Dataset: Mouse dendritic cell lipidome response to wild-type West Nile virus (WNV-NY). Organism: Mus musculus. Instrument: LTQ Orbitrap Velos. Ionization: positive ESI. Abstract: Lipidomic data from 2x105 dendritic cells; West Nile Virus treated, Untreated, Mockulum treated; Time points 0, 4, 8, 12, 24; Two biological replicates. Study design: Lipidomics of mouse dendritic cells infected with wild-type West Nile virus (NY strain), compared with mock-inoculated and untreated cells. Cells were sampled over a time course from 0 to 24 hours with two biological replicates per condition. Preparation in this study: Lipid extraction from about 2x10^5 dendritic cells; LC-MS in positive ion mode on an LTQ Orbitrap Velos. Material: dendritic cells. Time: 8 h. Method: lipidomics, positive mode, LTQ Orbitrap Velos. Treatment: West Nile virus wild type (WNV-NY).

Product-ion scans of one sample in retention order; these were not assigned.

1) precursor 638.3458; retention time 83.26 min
over 25%: 582.2892; 621.4665. 5 to 25%: 581.3778; 583.2980; 603.5576; 620.5384.

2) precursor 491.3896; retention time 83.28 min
over 25%: 431.0818; 473.4202; 474.4367. 5 to 25%: 160.9683; 195.1205; 239.1070; 283.2923; 323.1065; 379.2625; 433.3305; 435.4888; 445.3161; 449.2939; 450.0167; 453.0312; 454.9505; 455.5578; 483.1856.

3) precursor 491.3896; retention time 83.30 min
over 25%: 473.3655. 5 to 25%: 235.2437; 253.2564; 277.1333; 323.2459; 333.2973; 339.9099; 361.3078; 365.2910; 379.2993; 403.3277; 428.9951; 431.1875; 433.2411; 454.4727; 455.1697; 474.3699; 475.4889.

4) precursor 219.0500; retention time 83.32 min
over 25%: 141.0259. 5 to 25%: 121.1388; 145.1517; 163.1193; 177.9824; 201.2388; 202.0215. up to 5%: 108.0779; 181.1024.

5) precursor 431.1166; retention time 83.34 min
over 25%: 98.9853; 208.9553; 413.0807. 5 to 25%: 210.9523; 316.9285. up to 5%: 320.9237; 361.0316.

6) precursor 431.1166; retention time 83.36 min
over 25%: 237.0862; 318.9830; 320.9103; 413.1479; 414.0935. 5 to 25%: 208.9912; 210.8249; 311.3651; 321.9431; 343.1372; 371.2564; 375.1070; 395.4292. up to 5%: 320.0157; 345.0790.

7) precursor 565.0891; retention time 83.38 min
over 25%: 281.3100; 371.1552; 509.3059; 547.7327; 548.4843. 5 to 25%: 237.0981; 253.2620; 282.3319; 323.1291; 327.3463; 335.2366; 397.3420; 417.2981; 453.3593; 504.8204; 529.4285; 533.3130; 546.7579.

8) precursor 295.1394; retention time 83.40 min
over 25%: 277.1721. 5 to 25%: 127.1468; 179.1042; 183.0444; 207.2298; 209.2248; 217.0763; 225.2156; 235.1086; 237.1128; 239.1815; 249.3000; 253.1873; 259.2686; 263.3200; 267.2155; 278.2359. up to 5%: 221.2023.

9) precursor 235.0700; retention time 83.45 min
over 25%: 157.0009; 193.0224. 5 to 25%: 108.9277; 116.9692; 128.9693; 132.9643; 175.0117; 235.0706. up to 5%: 130.9850.

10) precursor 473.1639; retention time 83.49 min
over 25%: 195.0381; 237.0857. 5 to 25%: 116.9691; 295.8597; 315.7573; 385.8917; 417.8292. up to 5%: 93.8845; 113.9518; 205.0504; 211.9646; 240.7303; 278.0051; 357.0923.

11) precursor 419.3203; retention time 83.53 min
over 25%: 127.0288; 275.1346. 5 to 25%: 85.1163; 123.0812; 148.9640; 247.1100; 261.1060; 273.9995; 288.9694; 293.2294; 307.2152; 359.0607; 401.3251; 402.2890. up to 5%: 331.3607; 383.2508.

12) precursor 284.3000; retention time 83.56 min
over 25%: 158.1642; 256.2675; 266.2960; 267.2628. 5 to 25%: 223.0042; 242.0900; 256.9589. up to 5%: 125.0316; 182.2202; 187.0531; 214.2480; 225.1402.

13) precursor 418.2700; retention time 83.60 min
over 25%: 359.2306; 362.2221; 376.2714; 400.2785; 401.3526. 5 to 25%: 165.1039; 166.0710; 237.0770; 248.0359; 251.1569; 257.2564; 266.2910; 294.9816; 306.1317; 330.2985; 336.2759; 360.2172; 375.1266.

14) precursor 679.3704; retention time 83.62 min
over 25%: 661.6719; 662.5335. 5 to 25%: 310.2321; 363.2640; 396.0417; 423.5206; 425.2818; 463.4773; 511.7358; 520.4376; 619.4681; 622.6158; 623.6907; 631.6259; 638.0228; 651.7642. up to 5%: 397.4400; 513.3519.

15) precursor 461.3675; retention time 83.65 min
over 25%: 85.1086; 99.0556; 141.1655; 155.1935; 289.0579; 303.0936; 307.2046; 321.2188. 5 to 25%: 149.0222; 443.3735. up to 5%: 301.0476.

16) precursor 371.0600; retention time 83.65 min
over 25%: 195.0381. 5 to 25%: 116.9692; 268.9524; 310.9999; 329.0105; 371.0580. up to 5%: 353.0473.

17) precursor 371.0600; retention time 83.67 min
over 25%: 259.1906; 329.0133; 355.1081. 5 to 25%: 129.0027; 147.0330; 195.0114; 241.2352; 295.0251; 311.0686; 353.1323.

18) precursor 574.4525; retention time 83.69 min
over 25%: 128.0778; 447.3885; 515.0388; 538.8627; 556.4189; 557.4187. 5 to 25%: 142.1371; 245.1990; 250.2289; 253.1386; 308.1697; 346.3417; 387.3280; 406.3812; 437.1466; 470.3319; 514.2209; 540.4138.

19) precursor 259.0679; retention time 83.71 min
over 25%: 217.0203; 227.2033; 241.1494; 242.1973. 5 to 25%: 113.0242; 157.0751; 163.1186; 199.1728; 201.2311; 213.1369; 215.0756; 216.2014; 228.0911; 229.1455; 231.1928; 240.2512. up to 5%: 139.1622; 177.1567.

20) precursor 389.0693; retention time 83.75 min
over 25%: 371.0150; 372.2639. 5 to 25%: 137.0993; 229.2695; 277.1741; 319.1306; 329.2303; 331.2414; 346.2073; 353.2578. up to 5%: 279.3510; 313.3112; 330.1706; 345.0959; 347.1938.

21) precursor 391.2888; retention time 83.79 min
over 25%: 148.9606; 279.1012. 5 to 25%: 113.0958; 166.9941; 261.2055; 373.3374; 374.2724. up to 5%: 233.1010; 251.1305.

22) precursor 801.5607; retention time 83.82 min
over 25%: 219.1370. 5 to 25%: 783.2693; 784.0490; 784.7732. up to 5%: 728.7786.

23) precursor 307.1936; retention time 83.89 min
over 25%: 121.0297; 149.0249. 5 to 25%: 213.0558. up to 5%: 94.0618; 134.0306; 161.1802; 209.1532; 289.1973; 298.9222.

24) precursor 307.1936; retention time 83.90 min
over 25%: 148.9797; 167.0463; 289.2081. 5 to 25%: 173.1707; 175.1524; 247.0667; 251.1978; 290.1377. up to 5%: 115.0631; 249.1921; 259.0479; 263.2375; 275.2808.

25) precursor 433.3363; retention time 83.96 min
over 25%: 98.9852; 149.0248. 5 to 25%: 167.0350.

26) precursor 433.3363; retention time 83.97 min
over 25%: 85.1218; 127.1261; 141.1240; 148.9756; 275.0823; 289.1992; 293.2477; 307.2408; 320.9772; 322.8918. 5 to 25%: 99.1277; 273.8912; 415.3891; 416.3973. up to 5%: 373.3792; 387.3623.

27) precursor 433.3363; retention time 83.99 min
over 25%: 85.0798; 99.1108; 127.0896; 141.0956; 149.0071; 275.0947; 289.1467; 293.2164; 307.2226; 320.9228. 5 to 25%: 318.9631; 322.8734; 415.3298; 416.3416. up to 5%: 209.0036; 373.2909; 377.0310.

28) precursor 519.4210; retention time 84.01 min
over 25%: 501.4500; 502.3933; 503.4102. 5 to 25%: 221.1894; 223.2047; 237.2695; 253.2393; 255.1738; 283.2672; 311.3008; 389.3665; 459.2450; 460.2209; 461.2473; 475.4791; 476.8003; 484.4375; 491.5411.

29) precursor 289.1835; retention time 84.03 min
over 25%: 172.9734; 174.9163. 5 to 25%: 98.9855; 106.0873; 116.9103; 121.0298; 125.0013; 144.9415; 162.9755; 173.9749; 174.9719; 190.9841; 224.9669; 226.9676; 229.0367; 232.9972. up to 5%: 271.1709.

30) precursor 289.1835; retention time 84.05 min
over 25%: 228.9475; 261.2933; 271.3076. 5 to 25%: 106.1251; 107.0757; 123.1518; 163.1726; 177.1846; 189.1380; 205.1507; 207.0318; 219.1359; 225.1449; 229.9779; 243.1895; 247.1923; 272.2716. up to 5%: 221.0852.

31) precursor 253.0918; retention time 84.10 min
over 25%: 193.0140; 195.0899; 211.0139; 235.2973. 5 to 25%: 169.0116; 175.0664; 177.1315; 193.9820; 197.2044; 207.1372; 217.2176; 236.2176. up to 5%: 151.0918; 221.1949.

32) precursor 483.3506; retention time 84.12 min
over 25%: 465.3409; 466.4139. 5 to 25%: 171.0842; 227.2185; 256.2512; 291.1776; 329.2098; 330.3294; 343.1828; 344.3559; 395.3567; 409.3678; 423.3643; 425.1752; 437.3237; 439.2705; 448.3213; 475.1524.

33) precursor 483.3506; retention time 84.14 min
over 25%: 227.2100; 329.1090; 343.2274; 423.3748; 465.3915; 466.2860. 5 to 25%: 194.8950; 213.1209; 244.2397; 287.3060; 309.2665; 319.1248; 351.1479; 399.4046; 427.2551; 437.4582; 441.3805; 455.8706.

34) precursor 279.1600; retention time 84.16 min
over 25%: 205.0455; 261.2717. 5 to 25%: 95.1293; 149.0399; 166.9894; 181.1705; 203.1714; 209.0948; 223.0703; 233.1226; 237.0639; 243.2333; 262.1544. up to 5%: 165.1736; 179.2219; 191.1104; 195.0852.

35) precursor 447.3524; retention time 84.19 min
over 25%: 141.0882; 289.1430; 307.1905. 5 to 25%: 99.0801; 148.9511.

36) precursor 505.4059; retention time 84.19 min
over 25%: 487.3724; 488.3424. 5 to 25%: 183.2227; 191.2098; 219.2203; 227.2038; 235.2279; 253.2333; 263.2453; 311.2228; 397.0829; 445.4172; 449.3790; 459.4251; 469.3550; 470.2520; 478.3966; 489.2859.

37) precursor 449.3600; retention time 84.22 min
over 25%: 85.0934; 99.1001; 141.0699; 142.0872; 289.1411; 290.1735; 291.1913; 308.1748; 309.2490; 431.3990. 5 to 25%: 86.0924; 100.0790; 143.0628; 149.1071; 151.0113; 307.2861; 390.3089; 432.2910.

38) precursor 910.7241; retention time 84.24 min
over 25%: 450.1122; 502.8698; 575.5480; 594.7836; 607.5446; 608.9304; 639.5626; 728.4301; 743.2576; 778.7758; 780.6099; 817.6792; 841.8959; 869.6543; 872.6605; 874.6017; 892.7943; 894.9080.

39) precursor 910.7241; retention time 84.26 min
over 25%: 407.3734; 432.9597; 447.2878; 551.6162; 609.7678; 627.7615; 656.3471; 658.7170; 664.8314; 666.0057; 692.8217; 717.6553; 764.5337; 766.6417; 816.1702; 851.2008; 867.6582; 880.5492.

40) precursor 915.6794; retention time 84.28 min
over 25%: 281.2549; 337.1605; 580.3628; 711.6813; 838.0597; 879.8917; 897.9025; 899.0350. 5 to 25%: 469.4307; 519.7887; 755.5502; 771.3594; 782.1857; 805.6816; 830.7235; 831.6200; 839.6012; 855.8134.

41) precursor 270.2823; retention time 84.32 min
over 25%: 158.0768; 252.1949. 5 to 25%: 158.9410; 170.2111; 172.1841; 210.1693; 253.2591. up to 5%: 97.1206; 144.1299; 177.1791; 194.1887; 224.1550.

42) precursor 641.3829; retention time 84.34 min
over 25%: 195.0003; 283.3085; 311.3481; 622.6522; 623.4340; 624.4651. 5 to 25%: 267.2626; 309.3304; 367.1393; 469.2395; 535.4335; 551.9235; 565.2599; 583.4335; 585.9841; 590.6385; 595.5751; 605.1636.

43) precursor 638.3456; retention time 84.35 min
over 25%: 526.1879; 582.2516. 5 to 25%: 393.0912; 394.0912; 525.1852; 581.2472. up to 5%: 283.2671; 311.2965.

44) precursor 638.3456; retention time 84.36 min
over 25%: 582.3078; 621.4571. 5 to 25%: 581.4641; 583.2175; 620.4205.

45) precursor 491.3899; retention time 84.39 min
over 25%: 473.4080; 474.3924. 5 to 25%: 191.1251; 195.0872; 263.1461; 283.2893; 323.1464; 333.3988; 341.1855; 361.2982; 379.3123; 403.4432; 429.3623; 431.3746; 433.2795; 450.1248; 453.1245; 454.9194.

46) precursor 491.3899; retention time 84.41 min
over 25%: 431.3472; 473.4082; 474.3640. 5 to 25%: 179.1323; 195.2330; 265.2200; 277.3490; 333.2029; 379.2636; 403.4292; 429.3768; 432.4525; 433.3935; 450.1204; 455.0125; 455.7211; 482.7324; 483.4100.

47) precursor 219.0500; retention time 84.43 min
over 25%: 140.9557; 201.2487. 5 to 25%: 137.0455; 145.0005; 149.1888; 153.1779; 173.2085; 174.1400; 177.1235; 183.1304.

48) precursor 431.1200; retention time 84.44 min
over 25%: 98.9853; 208.9552; 413.0810. 5 to 25%: 210.9524; 316.9298; 320.9213; 361.0297. up to 5%: 318.9252.

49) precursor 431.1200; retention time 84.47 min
over 25%: 237.1165; 318.8700; 320.8918; 413.0155. 5 to 25%: 208.9580; 210.8952; 311.3561; 321.8800; 343.1142; 375.1874; 395.0611; 414.2132. up to 5%: 283.0157; 312.3880; 319.8901; 342.2217.

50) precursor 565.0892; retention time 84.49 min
over 25%: 371.1035; 509.2341; 547.7196; 548.5697. 5 to 25%: 165.0860; 239.2042; 241.2743; 253.2288; 271.1772; 282.9197; 327.3612; 335.2875; 427.0711; 453.1953; 504.4747; 505.4741; 546.5740; 557.1816.

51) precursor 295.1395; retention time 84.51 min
over 25%: 277.1222. 5 to 25%: 111.1396; 123.1111; 149.0733; 182.9271; 195.0794; 207.1283; 209.1387; 211.1010; 231.2018; 235.1213; 237.0777; 239.1568; 253.1228; 259.1601; 263.2741; 278.0967. up to 5%: 179.0789.

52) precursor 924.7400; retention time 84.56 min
over 25%: 637.8609; 665.8846; 705.7450; 784.7222; 789.9038; 862.3727; 906.7836. 5 to 25%: 351.6887; 496.4380; 614.3962; 625.6101; 641.5973; 650.6057; 792.1399; 822.7163; 853.8162; 880.3958; 890.0420.

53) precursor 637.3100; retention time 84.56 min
over 25%: 581.2487; 637.3114. 5 to 25%: 393.0912; 525.1848.

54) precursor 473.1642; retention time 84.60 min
over 25%: 116.9694; 195.0383; 237.0852. 5 to 25%: 119.0882; 253.1178; 270.1006; 441.2024. up to 5%: 125.9743; 132.9598; 182.9716; 184.9818; 267.1214.

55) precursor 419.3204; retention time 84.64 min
over 25%: 127.0624; 149.0148; 275.1922; 293.2397; 401.3848. 5 to 25%: 141.1273; 166.9803; 261.1620; 274.1401; 279.2813; 289.1527; 360.2800; 363.1226; 373.3462; 377.2361; 402.1629. up to 5%: 99.1136; 357.4312.

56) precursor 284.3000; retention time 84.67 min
over 25%: 158.1568; 249.2606; 266.2380; 267.2206. 5 to 25%: 125.1157; 170.2215; 172.1650; 222.9878; 224.1906; 225.1321; 242.1375; 247.2082; 248.2540; 268.1236. up to 5%: 152.1744; 210.1588; 227.1368; 241.1151.

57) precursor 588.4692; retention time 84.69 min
over 25%: 142.1152; 370.2664; 527.5536; 528.3842; 544.3143; 544.9736; 553.4598; 570.6004; 571.5067. 5 to 25%: 123.1143; 295.1418; 351.1387; 375.4166; 457.3175; 473.2314; 518.3795; 543.1950; 546.4457.

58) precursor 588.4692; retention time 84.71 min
over 25%: 142.1530; 528.3173; 570.5477; 571.5865. 5 to 25%: 177.1751; 344.1597; 357.4300; 400.3383; 419.3456; 444.5172; 447.4368; 469.2536; 483.1889; 500.4688; 545.0646; 547.9547; 550.5946; 553.4280.

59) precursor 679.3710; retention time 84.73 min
over 25%: 661.5292; 662.5777. 5 to 25%: 255.2915; 260.3140; 291.2613; 309.2245; 397.2832; 503.5372; 523.6691; 535.3472; 549.3483; 553.4028; 555.6691; 615.4372; 616.8488; 618.7747; 619.4556; 623.5250.

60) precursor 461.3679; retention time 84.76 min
over 25%: 85.1036; 99.1005; 141.0597; 155.1087; 289.1387; 303.1246; 307.2753; 321.2391. 5 to 25%: 149.1024; 443.4495; 444.4331. up to 5%: 287.8728.

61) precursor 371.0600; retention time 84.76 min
over 25%: 195.0381. 5 to 25%: 116.9692; 268.9526; 311.0000; 329.0105; 371.0580. up to 5%: 353.0473.

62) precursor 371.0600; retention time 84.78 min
over 25%: 328.9947; 355.0434. 5 to 25%: 129.0050; 147.0666; 194.9808; 259.1522; 294.9726; 311.0079; 353.0573. up to 5%: 241.1012; 268.8843.

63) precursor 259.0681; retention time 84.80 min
over 25%: 175.1833; 199.1795; 217.1973; 227.1834; 231.1928; 241.2722. 5 to 25%: 137.1091; 147.1651; 159.1586; 169.9494; 201.0553; 203.2542; 214.1430; 215.1118; 216.2223; 223.0262; 225.1880; 242.1360.

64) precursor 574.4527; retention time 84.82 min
over 25%: 128.0731; 434.2001; 447.3067; 538.4316; 556.3752; 557.3788. 5 to 25%: 283.2632; 288.2703; 364.3147; 433.0877; 456.1710; 486.1681; 500.5002; 514.5232; 524.5391; 531.1698; 539.3071; 558.0649.

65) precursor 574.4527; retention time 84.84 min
over 25%: 128.0177; 434.2034; 556.3849; 557.5782. 5 to 25%: 283.2393; 319.3378; 338.2529; 376.0074; 400.2856; 432.3567; 447.4392; 456.0407; 461.3615; 490.5459; 514.3614; 532.9269; 538.7147; 567.3221.

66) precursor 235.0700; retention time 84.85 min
over 25%: 157.0010; 193.0224. 5 to 25%: 108.9277; 128.9694; 132.9643; 175.0118; 235.0703. up to 5%: 116.9692.

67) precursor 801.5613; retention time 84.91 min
over 25%: 219.2027; 784.3895. 5 to 25%: 545.5822; 560.3895; 728.5593; 782.9032. up to 5%: 743.7335.

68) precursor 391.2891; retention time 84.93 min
over 25%: 148.9607; 279.0868. 5 to 25%: 113.1135; 167.1298; 233.1375; 261.1389; 289.1750; 373.3229; 374.1858.

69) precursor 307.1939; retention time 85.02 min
over 25%: 148.9594; 166.9959; 289.2601. 5 to 25%: 141.1311; 247.0731; 261.1527; 271.2749; 290.1738. up to 5%: 137.1258; 251.0487.

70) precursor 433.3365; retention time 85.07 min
over 25%: 98.9853; 149.0248. 5 to 25%: 208.9565; 210.9523.

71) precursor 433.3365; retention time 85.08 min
over 25%: 85.0977; 127.0905; 141.1029; 275.1243; 289.1285; 293.2196; 307.1621; 320.9050; 322.8997. 5 to 25%: 99.1227; 148.9957; 415.3553; 416.3564. up to 5%: 318.9200.

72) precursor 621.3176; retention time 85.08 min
over 25%: 147.1185; 215.1454; 223.0543; 271.2086; 279.1175; 312.9262; 433.1587; 453.1281; 509.1904; 621.3166. 5 to 25%: 159.0822; 193.0435; 213.1664; 245.0000; 321.0320; 335.1806; 377.0956; 427.0685.

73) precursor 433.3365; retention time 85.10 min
over 25%: 85.0804; 127.0959; 141.0661; 149.0483; 275.1500; 289.1519; 293.1766; 307.2155; 320.9497. 5 to 25%: 99.1341; 322.9458; 415.3447; 416.3003; 433.3388.

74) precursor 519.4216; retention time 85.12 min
over 25%: 501.4916; 502.4718; 503.4451. 5 to 25%: 223.2663; 237.1777; 241.2701; 255.1898; 267.2339; 275.1468; 283.2623; 311.3653; 393.2085; 407.2825; 423.4458; 431.2711; 465.4043; 483.4983; 491.4962.
